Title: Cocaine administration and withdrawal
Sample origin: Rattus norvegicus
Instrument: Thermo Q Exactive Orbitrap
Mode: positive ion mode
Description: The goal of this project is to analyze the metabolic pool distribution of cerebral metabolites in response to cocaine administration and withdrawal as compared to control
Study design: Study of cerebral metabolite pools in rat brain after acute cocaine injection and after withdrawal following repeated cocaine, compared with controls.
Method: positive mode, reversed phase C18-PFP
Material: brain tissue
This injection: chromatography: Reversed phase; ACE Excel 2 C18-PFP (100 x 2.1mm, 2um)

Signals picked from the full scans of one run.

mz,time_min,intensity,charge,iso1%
180.2,2.04,7.5e4,-,-
546.0,2.04,6.9e4,-,-
201.0,2.04,5.7e4,-,-
578.3,2.04,4.3e4,-,-
200.2,2.04,3.7e4,-,-
381.0,2.04,3.5e4,-,-
385.1,2.05,4.5e4,-,-
428.0,2.05,4.2e4,-,-
233.2,2.05,4.0e4,-,-
420.0,2.05,1.2e5,1,13
212.1,2.05,1.1e5,-,-
229.0,2.05,8.7e4,1,27
351.2,2.05,5.2e4,-,-
232.1,2.05,4.9e4,-,-
545.7,2.05,3.7e4,-,-
231.1,2.05,3.4e4,-,-
264.0,2.06,5.3e4,-,-
666.2,2.06,3.4e4,-,-
598.0,2.06,3.1e4,1,45
438.8,2.07,1.1e5,-,-
551.0,2.07,5.6e4,1,32
261.1,2.07,5.6e4,-,-
293.3,2.07,5.2e4,-,-
447.8,2.07,4.3e4,-,-
429.1,2.07,3.9e4,1,32
419.0,2.08,9.7e4,-,-
290.4,2.08,3.1e4,-,-
329.6,2.08,3.2e4,-,-
510.3,2.08,3.1e4,1,41
238.2,2.09,1.2e5,-,-
389.1,2.09,8.0e4,1,36
237.2,2.09,5.0e4,-,-
152.2,2.09,4.4e4,-,-
509.8,2.10,6.3e4,-,-
375.0,2.11,6.6e4,-,-
240.1,2.11,4.3e4,-,-
295.1,2.12,4.8e4,-,-
374.1,2.12,3.5e4,-,-
380.4,2.12,3.0e4,-,-
357.2,2.12,3.1e4,-,-
95.5,2.13,8.4e4,-,-
423.4,2.13,5.1e4,-,-
258.8,2.14,5.7e4,1,30
228.2,2.14,4.5e4,-,-
280.0,2.14,4.0e4,-,-
155.1,2.14,3.2e4,-,-
218.1,2.14,3.1e4,-,-
252.2,2.14,3.0e4,-,-
202.0,2.15,4.7e4,-,-
187.0,2.15,3.8e4,-,-
263.9,2.15,3.6e4,-,-
253.2,2.15,3.0e4,-,-
416.1,2.16,1.0e5,1,32
436.0,2.17,5.8e4,1,32
192.2,2.17,5.2e4,-,-
239.2,2.17,2.8e4,-,-
418.2,2.18,1.2e5,-,-
404.2,2.18,7.8e4,-,-
300.3,2.18,5.9e4,-,-
402.9,2.18,5.4e4,-,-
193.3,2.18,5.3e4,-,-
191.2,2.18,2.9e4,-,-
301.3,2.19,5.3e4,-,-
413.1,2.19,1.2e5,-,-
397.9,2.19,9.4e4,1,30
338.8,2.19,2.8e4,-,-
817.7,2.20,9.0e4,1,37
264.8,2.20,7.3e4,-,-
869.7,2.20,4.7e4,-,-
870.7,2.20,4.4e4,-,-
335.9,2.20,4.1e4,-,-
99.1,2.20,3.0e4,-,-
281.1,2.21,1.0e5,-,-
223.1,2.21,8.9e4,-,-
117.2,2.21,7.6e4,-,-
706.9,2.21,6.7e4,-,-
83.0,2.21,3.0e4,-,-
707.5,2.21,6.5e4,1,42
354.2,2.21,5.6e4,-,-
350.8,2.21,3.6e4,-,-
147.1,2.22,4.3e4,-,-
261.2,2.22,4.1e4,-,-
239.2,2.22,3.4e4,-,-
164.1,2.23,5.0e4,-,-
456.4,2.23,7.0e4,-,-
457.4,2.24,9.6e4,-,-
174.1,2.24,2.9e4,-,-
510.5,2.25,3.7e4,1,36
295.1,2.25,6.0e4,-,-
464.7,2.25,5.3e4,1,31
95.2,2.25,3.9e4,-,-
696.5,2.25,3.9e4,-,-
442.0,2.25,3.1e4,-,-
464.9,2.26,6.4e4,-,-
495.0,2.26,5.8e4,1,18
494.7,2.27,4.3e4,1,24
162.1,2.27,3.0e4,-,-
301.3,2.28,9.0e4,1,29
324.1,2.28,3.3e4,-,-
650.7,2.28,4.3e4,1,24
612.1,2.29,1.2e5,-,-
482.0,2.29,6.9e4,-,-
764.5,2.30,3.9e4,1,28
361.5,2.30,3.1e4,-,-
221.2,2.30,3.0e4,-,-
253.3,2.31,2.9e4,-,-
300.3,2.32,7.9e4,-,-
206.1,2.32,6.4e4,-,-
582.2,2.32,3.8e4,-,-
460.1,2.32,4.1e4,1,29
306.2,2.33,7.5e4,1,26
226.1,2.33,2.9e4,-,-
242.9,2.33,2.9e4,-,-
356.1,2.34,3.8e4,-,-
159.1,2.34,3.6e4,-,-
296.1,2.34,3.0e4,-,-
176.1,2.35,4.4e4,-,-
173.0,2.35,3.5e4,-,-
578.1,2.35,3.2e4,-,-
172.1,2.35,5.4e4,-,-
295.1,2.35,4.6e4,-,-
137.1,2.35,3.8e4,-,-
397.8,2.36,3.1e4,-,-
213.9,2.36,3.0e4,-,-
510.6,2.36,2.9e4,1,30
426.3,2.36,2.8e4,-,-
442.0,2.36,2.8e4,-,-
469.3,2.36,2.8e4,-,-
87.2,2.37,5.8e4,-,-
440.8,2.37,5.4e4,-,-
144.3,2.37,3.7e4,-,-
146.1,2.37,8.6e4,-,-
303.2,2.37,2.8e4,-,-
605.9,2.41,3.6e4,1,43
454.9,2.41,3.5e4,-,-
523.1,2.41,3.2e4,-,-
262.2,2.41,1.2e5,1,27
526.9,2.41,1.2e5,-,-
267.1,2.41,2.9e4,-,-
395.5,2.42,1.2e5,-,-
374.5,2.42,2.9e4,-,-
413.0,2.43,8.3e4,1,26
626.5,2.43,6.9e4,-,-
697.6,2.43,3.2e4,-,-
976.2,2.43,4.0e4,-,-
283.2,2.43,3.2e4,-,-
305.2,2.43,3.2e4,-,-
610.6,2.43,3.1e4,-,-
261.2,2.44,9.9e4,-,-
237.1,2.44,5.2e4,1,23
813.6,2.44,4.6e4,-,-
241.1,2.44,3.7e4,-,-
194.1,2.45,1.1e5,-,-
314.2,2.45,5.2e4,-,-
795.7,2.45,3.6e4,-,-
254.0,2.45,3.2e4,-,-
95.6,2.45,1.1e5,-,-
794.3,2.45,9.9e4,1,67
595.8,2.45,8.2e4,-,-
354.1,2.46,1.2e5,1,23
495.0,2.46,7.4e4,-,-
503.1,2.46,3.0e4,-,-
457.3,2.47,5.5e4,-,-
426.0,2.47,4.9e4,-,-
440.1,2.47,4.5e4,1,20
370.3,2.47,2.9e4,-,-
820.0,2.47,2.9e4,-,-
571.3,2.48,1.2e5,1,41
761.4,2.48,5.8e4,1,32
438.0,2.48,3.7e4,-,-
218.1,2.48,3.7e4,-,-
649.8,2.48,3.6e4,1,65
307.2,2.48,3.4e4,-,-
480.9,2.49,4.9e4,-,-
488.6,2.49,3.1e4,-,-
469.5,2.50,7.1e4,-,-
199.0,2.50,7.2e4,-,-
305.2,2.50,5.3e4,-,-
179.2,2.50,4.1e4,-,-
80.3,2.50,3.8e4,-,-
330.0,2.50,3.0e4,-,-
180.2,2.51,6.6e4,-,-
214.0,2.51,4.4e4,-,-
316.1,2.51,3.1e4,-,-
983.7,2.51,2.9e4,-,-
402.5,2.52,7.0e4,-,-
300.0,2.52,5.8e4,-,-
301.0,2.52,4.6e4,-,-
414.1,2.52,4.4e4,-,-
249.2,2.52,4.4e4,-,-
639.0,2.52,4.3e4,-,-
436.6,2.52,3.8e4,-,-
553.3,2.52,3.6e4,-,-
398.2,2.52,3.2e4,-,-
286.0,2.52,3.0e4,-,-
284.9,2.52,3.0e4,-,-
361.1,2.52,1.0e5,1,38
449.0,2.52,7.0e4,-,-
556.5,2.52,5.3e4,-,-
366.8,2.52,5.2e4,-,-
